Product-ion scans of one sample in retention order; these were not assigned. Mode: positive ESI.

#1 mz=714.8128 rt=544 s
(191.1312 5);(177.1153 16);(147.1039 9);(133.0881 53);(129.0931 10);(117.0930 5);(109.0769 5);(103.0769 7);(102.0691 6);(101.0613 18);(89.0610 100);(87.0635 7);(87.0453 36);(85.0660 7)

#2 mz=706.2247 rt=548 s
(191.1325 7);(177.1163 17);(147.1049 8);(133.0889 60);(133.0763 8);(129.0939 10);(124.0835 4);(117.0937 5);(109.0777 5);(103.0776 7);(102.0697 8);(101.0618 17);(90.0650 4);(89.0616 100);(89.0546 16);(87.0640 7);(87.0458 38);(87.0391 6);(85.0666 7)

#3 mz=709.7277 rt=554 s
(191.1315 7);(177.1155 17);(147.1041 9);(133.0882 57);(129.0932 9);(117.0931 4);(109.0771 5);(103.0771 7);(102.0692 5);(101.0614 16);(89.0611 100);(87.0636 6);(87.0455 36);(85.0661 7)

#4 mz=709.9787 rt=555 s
(191.1313 7);(177.1155 17);(147.1041 10);(133.0882 59);(129.0931 10);(124.0826 4);(109.0770 4);(103.0770 7);(102.0691 6);(101.0613 17);(89.0611 100);(87.0636 6);(87.0454 38);(85.0661 7)

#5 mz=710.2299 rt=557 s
(191.1314 7);(177.1153 15);(147.1039 10);(133.0881 58);(131.0725 4);(129.0930 10);(124.0826 4);(117.0926 5);(109.0770 4);(103.0769 8);(102.0690 6);(101.0612 19);(89.0610 100);(87.0636 7);(87.0453 36);(85.0660 7)

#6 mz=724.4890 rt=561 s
(191.1324 9);(177.1163 16);(173.1214 4);(147.1049 9);(133.0889 56);(133.0762 7);(131.0732 4);(129.0938 11);(117.0936 5);(103.0775 8);(102.0697 6);(101.0618 18);(90.0650 5);(89.0616 100);(89.0546 16);(87.0640 7);(87.0458 36);(87.0392 6);(85.0666 6)

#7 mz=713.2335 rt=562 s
(191.1311 6);(177.1152 14);(173.1202 4);(147.1039 9);(133.0880 58);(131.0723 4);(129.0930 9);(117.0927 4);(103.0769 7);(102.0690 6);(101.0612 18);(90.0644 4);(89.0609 100);(87.0635 6);(87.0453 39);(85.0660 6)

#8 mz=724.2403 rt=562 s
(191.1311 7);(177.1152 17);(173.1203 6);(147.1039 10);(133.0880 56);(131.0723 4);(129.0930 9);(117.0927 5);(103.0769 7);(102.0690 4);(101.0612 18);(89.0609 100);(87.0635 6);(87.0453 37);(85.0660 6)

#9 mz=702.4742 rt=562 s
(191.1311 7);(177.1152 18);(173.1203 5);(147.1039 11);(133.0881 60);(131.0905 4);(131.0724 4);(129.0930 10);(117.0928 5);(109.0770 5);(103.0769 8);(102.0690 5);(101.0612 21);(90.0644 5);(89.0610 100);(87.0453 39);(85.0660 6)

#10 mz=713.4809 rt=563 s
(191.1323 8);(177.1162 14);(147.1048 11);(133.0888 52);(129.0939 8);(124.0834 5);(117.0935 4);(103.0775 7);(102.0697 5);(101.0618 16);(90.0650 4);(89.0615 100);(89.0546 15);(87.0640 6);(87.0458 35);(87.0391 6);(85.0665 6)

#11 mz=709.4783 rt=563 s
(191.1314 8);(177.1154 16);(173.1204 4);(147.1041 11);(133.0882 56);(131.0726 4);(129.0931 9);(117.0929 4);(109.0771 6);(103.0770 8);(102.0691 6);(101.0613 19);(89.0611 100);(87.0636 6);(87.0454 36);(85.0661 7)

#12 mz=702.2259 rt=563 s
(191.1311 8);(177.1153 17);(147.1039 11);(133.0880 56);(129.0930 10);(117.0928 5);(109.0770 4);(103.0769 9);(102.0690 5);(101.0612 20);(89.0610 100);(87.0635 5);(87.0453 35);(85.0660 7)

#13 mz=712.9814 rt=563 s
(191.1310 5);(177.1152 16);(147.1039 9);(133.0880 51);(129.0930 8);(117.0927 4);(103.0768 7);(102.0690 6);(101.0612 18);(89.0609 100);(87.0635 5);(87.0453 35);(85.0660 6)

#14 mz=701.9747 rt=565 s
(191.1315 7);(177.1155 16);(173.1206 4);(147.1040 11);(133.0882 53);(129.0931 9);(117.0927 4);(109.0770 6);(103.0770 9);(102.0692 6);(101.0613 19);(89.0611 100);(87.0636 7);(87.0454 34);(85.0661 7)

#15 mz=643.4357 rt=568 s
(191.1304 6);(177.1146 15);(147.1035 12);(133.0876 50);(129.0926 10);(117.0924 6);(109.0766 4);(103.0765 10);(102.0688 5);(101.0609 21);(90.0642 4);(89.0607 100);(87.0632 7);(87.0450 34);(85.0657 7);(80.0553 7)

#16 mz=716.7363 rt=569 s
(575.5145 8);(191.1311 6);(177.1153 16);(173.1202 4);(147.1040 10);(133.0881 54);(129.0930 9);(117.0928 5);(109.0769 5);(103.0769 8);(102.0691 6);(101.0612 20);(90.0645 4);(89.0610 100);(87.0635 6);(87.0453 34);(85.0660 6)

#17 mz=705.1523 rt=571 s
(564.5188 39);(563.5156 11);(191.1312 10);(177.1153 16);(173.1203 5);(147.1040 17);(133.0881 57);(129.0931 10);(109.0770 6);(103.0769 11);(102.0691 5);(101.0612 23);(95.0869 5);(89.0610 100);(87.0635 6);(87.0453 35);(85.0660 9);(81.0710 6)

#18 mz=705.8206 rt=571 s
(564.5190 20);(191.1314 9);(177.1154 16);(147.1041 12);(134.0917 4);(133.0882 54);(129.0932 9);(117.0930 4);(103.0770 9);(102.0691 5);(101.0613 21);(90.0644 5);(89.0610 100);(87.0636 5);(87.0454 31);(85.0660 8)

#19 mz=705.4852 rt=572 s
(564.5189 43);(191.1313 10);(177.1154 14);(173.1201 5);(147.1040 13);(133.0882 59);(129.0931 10);(117.0928 4);(109.0771 5);(103.0770 12);(102.0692 4);(101.0613 24);(95.0869 5);(89.0611 100);(87.0636 6);(87.0454 38);(85.0661 9);(81.0711 6)

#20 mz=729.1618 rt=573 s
(191.1313 8);(177.1154 14);(147.1040 12);(134.0914 4);(133.0881 54);(131.0725 8);(129.0930 9);(117.0928 5);(109.0770 5);(103.0769 14);(102.0690 4);(101.0612 22);(89.0610 100);(87.0635 6);(87.0453 33);(85.0660 8)

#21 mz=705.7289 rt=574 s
(564.5184 32);(191.1312 10);(177.1152 14);(173.1203 6);(147.1039 14);(133.0881 56);(129.0931 11);(109.0770 4);(103.0769 12);(101.0612 25);(90.0644 5);(89.0610 100);(87.0635 5);(87.0453 37);(85.0660 7);(81.0710 4)

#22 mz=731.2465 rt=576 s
(221.1423 5);(191.1312 7);(177.1153 18);(147.1039 11);(133.0880 56);(129.0930 9);(117.0928 6);(109.0769 4);(103.0769 9);(102.0691 6);(101.0612 18);(89.0610 100);(87.0635 5);(87.0453 35);(85.0660 6)

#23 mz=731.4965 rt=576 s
(191.1312 7);(177.1153 16);(147.1039 11);(134.0913 4);(133.0881 54);(129.0930 9);(117.0927 5);(103.0769 9);(102.0690 5);(101.0612 18);(90.0644 5);(89.0610 100);(87.0635 5);(87.0453 36);(85.0660 6)

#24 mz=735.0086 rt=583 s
(221.1425 9);(199.1289 8);(177.1153 27);(155.1016 6);(147.1038 5);(134.0913 4);(133.0881 63);(131.0724 5);(129.0929 5);(124.0826 5);(117.0928 6);(103.0768 5);(102.0691 8);(101.0612 9);(90.0644 4);(89.0610 100);(87.0453 33)

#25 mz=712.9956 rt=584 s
(221.1440 10);(199.1302 5);(177.1163 26);(176.1326 5);(155.1023 5);(147.1053 5);(134.0923 5);(133.0888 63);(133.0762 8);(129.0940 5);(124.0835 6);(117.0935 6);(103.0773 4);(102.0696 12);(101.0618 9);(90.0649 6);(89.0615 100);(89.0546 15);(87.0458 31);(87.0391 5);(85.0665 4)

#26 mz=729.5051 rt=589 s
(205.1474 5);(191.1314 10);(177.1154 10);(173.1206 4);(147.1040 15);(133.0882 50);(129.0931 12);(117.0927 5);(109.0771 4);(103.0770 15);(101.0613 26);(94.0715 4);(89.0611 100);(87.0636 5);(87.0454 38);(85.0661 8)

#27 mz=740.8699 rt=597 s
(414.2782 8);(396.2674 7);(370.2512 8);(352.2401 8);(326.2227 7);(308.2128 19);(282.1963 6);(264.1857 30);(243.1654 5);(238.1696 8);(221.1438 11);(220.1585 43);(194.1421 15);(177.1154 37);(176.1313 44);(134.0918 5);(133.0881 67);(132.1041 33);(124.0827 9);(117.0928 20);(114.0932 14);(111.0842 7);(102.0691 15);(99.1184 6);(89.0610 100);(88.0770 13);(87.0454 46);(85.1024 23)

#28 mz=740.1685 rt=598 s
(308.2130 9);(264.1857 13);(221.1424 19);(220.1584 21);(199.1289 13);(194.1420 7);(177.1153 42);(176.1312 24);(155.1017 12);(146.0961 8);(133.0881 67);(132.1041 15);(131.0724 5);(124.0826 11);(117.0928 15);(115.0772 5);(114.0931 6);(102.0691 19);(89.0610 100);(88.0770 5);(87.0453 37);(85.1024 9)

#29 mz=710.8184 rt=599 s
(308.2144 7);(283.1823 4);(265.1722 4);(264.1870 11);(243.1577 5);(221.1438 21);(220.1599 16);(199.1301 18);(194.1433 4);(177.1162 49);(176.1323 17);(155.1025 13);(146.0969 7);(134.0925 5);(133.0888 76);(132.1048 11);(131.0730 6);(124.0833 14);(117.0935 14);(115.0779 5);(114.0938 6);(103.0774 5);(102.0697 21);(89.0615 100);(89.0546 15);(87.0458 37);(87.0391 5);(85.1030 8)

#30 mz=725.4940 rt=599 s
(308.2132 9);(265.1688 4);(264.1856 18);(238.1672 4);(221.1426 17);(220.1582 22);(199.1293 11);(194.1421 5);(177.1153 41);(176.1312 25);(155.1013 9);(133.0881 64);(132.1040 13);(131.0721 5);(124.0826 13);(117.0928 15);(115.0764 4);(114.0930 6);(102.0691 21);(101.0611 7);(89.0610 100);(87.0453 35);(85.1025 11);(83.0500 4)

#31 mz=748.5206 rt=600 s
(607.5425 8);(191.1309 7);(177.1153 16);(147.1039 10);(133.0881 53);(129.0930 7);(117.0926 8);(115.0771 5);(103.0769 11);(101.0612 22);(89.0610 100);(87.0453 29);(85.0660 6);(83.0503 7)

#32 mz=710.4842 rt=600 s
(283.1803 4);(265.1689 5);(243.1559 7);(221.1424 24);(220.1587 5);(199.1286 20);(177.1152 41);(176.1311 4);(155.1014 14);(146.0960 7);(133.0880 75);(132.1035 4);(131.0725 4);(124.0825 12);(117.0928 13);(115.0771 4);(113.0612 5);(102.0690 20);(89.0609 100);(87.0453 34)

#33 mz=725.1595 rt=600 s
(283.1807 6);(264.1870 4);(221.1427 16);(220.1581 7);(199.1292 11);(177.1155 34);(176.1315 8);(175.1000 4);(155.1018 9);(146.0964 5);(133.0882 66);(132.1042 6);(131.0725 5);(124.0826 11);(117.0929 11);(115.0771 6);(113.0618 4);(102.0691 14);(101.0613 22);(89.0611 100);(87.0454 36);(85.1026 5);(83.0504 14)

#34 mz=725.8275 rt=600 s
(502.3374 5);(396.2675 6);(370.2484 6);(308.2144 18);(282.1965 6);(264.1857 44);(238.1679 9);(221.1410 7);(220.1588 70);(194.1407 8);(177.1155 32);(176.1314 100);(146.0957 6);(133.0881 51);(132.1041 34);(124.0821 7);(117.0930 18);(115.0770 9);(114.0932 14);(102.0688 10);(101.0612 19);(99.1179 9);(89.0611 90);(88.0769 12);(87.0454 38);(85.1024 30);(83.0866 6);(83.0503 18)

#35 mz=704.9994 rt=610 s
(564.5186 35);(563.5148 100);(294.2849 5);(221.1425 5);(199.1289 7);(177.1153 14);(135.1190 5);(133.0881 34);(124.0826 5);(121.1031 5);(117.0928 4);(109.1028 8);(102.0691 8);(97.1026 5);(95.0869 17);(89.0610 48);(87.0453 12);(83.0867 8);(81.0710 13)

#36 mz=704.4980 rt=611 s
(563.5148 100);(294.2852 4);(177.1153 6);(133.0881 15);(109.1028 6);(95.0869 13);(89.0610 20);(87.0453 5);(83.0867 5);(81.0710 9)

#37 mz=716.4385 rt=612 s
(595.3600 6);(575.5148 23);(373.2239 11);(269.1589 8);(251.1476 6);(249.1320 7);(225.1316 40);(223.1159 4);(221.1423 5);(177.1152 16);(165.0938 4);(149.0986 13);(147.0828 42);(133.0880 57);(131.0875 11);(121.0666 26);(105.0714 100);(89.0609 87);(87.0453 14)

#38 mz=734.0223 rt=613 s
(593.5465 7);(592.5505 36);(264.1855 5);(221.1425 4);(220.1585 7);(191.1310 4);(177.1152 18);(176.1313 8);(173.1566 6);(147.1040 9);(133.0880 54);(131.1086 4);(129.0931 4);(117.0927 10);(115.1136 7);(103.0769 7);(101.0612 39);(95.0869 6);(90.0643 4);(89.0609 100);(87.0453 27);(85.1023 4);(85.0660 4);(83.0503 16)

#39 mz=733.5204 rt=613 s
(592.5497 85);(591.5469 5);(191.1309 7);(177.1152 16);(173.1564 8);(147.1039 10);(133.0880 52);(131.0723 4);(129.0930 5);(117.0927 11);(115.1135 6);(109.1026 5);(103.0769 10);(101.0612 23);(97.1027 5);(95.0868 10);(89.0609 100);(87.0453 22);(83.0867 5);(83.0503 9)

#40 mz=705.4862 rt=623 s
(564.5222 100);(564.4120 5);(563.5186 8);(221.1440 8);(199.1302 7);(177.1163 14);(155.1025 4);(133.0888 25);(117.0936 5);(109.1035 5);(102.0697 7);(95.0876 9);(89.0615 33);(89.0546 5);(87.0458 12);(83.0872 5);(81.0715 7)

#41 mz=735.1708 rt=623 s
(563.5123 6);(264.1855 4);(221.1425 11);(220.1586 6);(199.1297 10);(178.1178 4);(177.1154 31);(176.1315 9);(175.0989 4);(155.1017 9);(134.0914 9);(133.0882 73);(131.0719 5);(124.0827 13);(117.0928 11);(113.0610 4);(102.0692 12);(101.0608 4);(90.0644 8);(89.0611 100);(87.0453 30);(85.1021 4)

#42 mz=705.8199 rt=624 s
(564.5182 100);(563.5146 7);(221.1422 6);(199.1284 7);(177.1152 15);(155.1015 5);(133.0880 27);(124.0825 5);(117.0928 5);(109.1029 6);(102.0689 9);(97.1026 4);(95.0868 13);(89.0609 37);(87.0453 14);(83.0867 7);(81.0710 11)

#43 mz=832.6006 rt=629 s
(102.0626 14);(101.0592 100)

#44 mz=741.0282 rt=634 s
(353.2262 6);(221.1441 22);(177.1163 35);(155.1026 9);(134.0926 4);(133.0889 71);(133.0762 9);(131.0733 5);(124.0834 7);(117.0936 9);(102.0698 11);(90.0650 4);(89.0616 100);(89.0546 16);(87.0459 26);(87.0392 4)

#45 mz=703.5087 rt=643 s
(563.5150 5);(205.1473 7);(191.1312 9);(177.1153 9);(173.1567 11);(147.1039 17);(145.1247 6);(133.0881 43);(131.1087 7);(117.0927 7);(115.1136 9);(103.0769 17);(101.0612 14);(89.0610 100);(87.0453 18)

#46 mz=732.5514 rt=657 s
(591.5475 54);(547.3442 11);(367.2402 5);(233.1797 4);(191.1313 5);(177.1154 14);(175.1361 6);(173.1568 10);(147.1041 8);(133.0882 62);(131.0724 4);(117.0930 17);(115.1138 6);(115.0772 5);(109.1030 4);(103.0770 10);(101.0614 10);(95.0870 7);(89.0611 100);(87.0454 17)

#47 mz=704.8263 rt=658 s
(564.5187 7);(563.5148 100);(294.2852 4);(221.1422 4);(177.1152 8);(135.1189 4);(133.0881 16);(121.1030 4);(109.1028 7);(97.1026 4);(95.0869 14);(89.0610 22);(87.0453 6);(83.0867 7);(81.0710 11)

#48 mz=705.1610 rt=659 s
(564.5181 100);(563.5143 26);(177.1153 6);(133.0880 11);(109.1027 6);(97.1026 4);(95.0869 13);(89.0609 16);(87.0453 5);(83.0866 6);(81.0710 11)

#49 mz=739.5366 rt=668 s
(323.2152 7);(233.1812 5);(221.1434 5);(205.1485 5);(191.1324 7);(177.1164 17);(175.1367 4);(173.1578 17);(161.1210 5);(147.1050 15);(133.0888 53);(131.0728 5);(117.0936 13);(115.1142 7);(115.0777 6);(103.0775 21);(102.0697 5);(101.0618 16);(89.0615 100);(89.0546 16);(87.0458 22)

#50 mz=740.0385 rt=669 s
(323.2123 9);(283.1807 4);(233.1789 5);(191.1318 4);(177.1152 20);(175.1360 4);(173.1564 13);(161.1197 4);(147.1040 11);(134.0916 4);(133.0880 48);(117.0927 14);(115.1134 8);(115.0772 6);(103.0769 16);(101.0612 12);(89.0609 100);(87.0453 24)

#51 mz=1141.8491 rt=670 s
(1060.1860 17);(453.3164 10);(337.9949 9);(291.2159 8);(249.7513 7);(234.1779 24);(233.1751 37);(209.0495 8);(193.7668 7);(177.1377 9);(176.1363 20);(175.1324 52);(126.8691 9);(126.8604 9);(119.0955 7);(118.0940 27);(117.0905 100);(116.0784 10);(115.0749 38)

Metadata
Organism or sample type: Escherichia coli
MS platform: Orbitrap ID-X
Preparation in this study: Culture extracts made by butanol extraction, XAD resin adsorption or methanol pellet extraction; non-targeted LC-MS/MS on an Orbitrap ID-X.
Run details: method: Orbitrap ID-X LC-MS/MS; extract: XAD resin
Data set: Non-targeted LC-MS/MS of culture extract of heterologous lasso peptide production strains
